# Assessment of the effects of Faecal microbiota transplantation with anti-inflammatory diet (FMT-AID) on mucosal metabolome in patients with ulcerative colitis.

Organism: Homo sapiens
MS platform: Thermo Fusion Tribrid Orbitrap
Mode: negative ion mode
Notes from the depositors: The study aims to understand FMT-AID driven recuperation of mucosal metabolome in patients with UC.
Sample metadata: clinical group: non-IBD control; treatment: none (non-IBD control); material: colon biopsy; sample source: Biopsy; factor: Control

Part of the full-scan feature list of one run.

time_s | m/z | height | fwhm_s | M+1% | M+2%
387 | 565.0487 | 9.5e4 | 182 | 22 | -
387 | 588.1110 | 4.1e4 | 66 | - | -
387 | 201.9062 | 2.8e4 | 245 | - | -
387 | 161.9135 | 1.7e4 | 71 | - | -
387 | 238.9369 | 1.6e4 | 142 | - | -
387 | 220.0649 | 1.5e4 | 16 | - | -
387 | 181.9471 | 1.5e4 | 95 | - | -
387 | 381.0972 | 1.3e4 | 9 | - | -
389 | 180.9731 | 1.3e5 | 245 | - | -
389 | 411.1275 | 7.6e4 | 9 | - | -
389 | 303.9138 | 7.4e4 | 175 | - | -
389 | 172.0979 | 3.2e4 | 7 | - | -
389 | 232.9149 | 2.6e4 | 189 | - | -
389 | 232.9320 | 2.2e4 | 301 | - | -
389 | 289.9344 | 2.1e4 | 160 | - | -
389 | 252.9037 | 1.6e4 | 92 | - | -
389 | 443.8660 | 1.6e4 | 128 | - | -
389 | 646.2951 | 1.5e4 | 7 | - | -
391 | 92.0069 | 6.5e4 | 273 | - | -
391 | 260.9166 | 4.6e4 | 236 | - | -
391 | 293.1146 | 2.8e4 | 7 | - | -
391 | 203.0925 | 2.3e4 | 12 | - | -
391 | 170.9442 | 1.6e4 | 196 | - | -
391 | 333.9385 | 1.6e4 | 71 | - | -
391 | 652.0826 | 1.3e4 | 81 | - | -
392 | 371.9014 | 5.9e4 | 177 | - | -
392 | 184.9159 | 5.2e4 | 262 | - | -
392 | 307.8907 | 4.3e4 | 198 | - | -
392 | 166.9243 | 3.5e4 | 167 | - | -
392 | 460.1081 | 3.2e4 | 42 | - | -
392 | 193.9519 | 3.0e4 | 158 | - | -
392 | 246.8866 | 2.6e4 | 207 | - | -
392 | 524.9400 | 2.6e4 | 126 | - | -
392 | 453.1997 | 1.6e4 | 7 | - | -
392 | 178.0509 | 1.5e4 | 19 | - | -
392 | 336.0431 | 1.2e4 | 29 | - | -
394 | 606.0754 | 1.1e5 | 198 | 20 | -
394 | 588.2433 | 4.9e4 | 10 | 34 | -
394 | 580.1894 | 2.0e4 | 26 | - | -
396 | 242.9437 | 2.0e5 | 196 | 5 | -
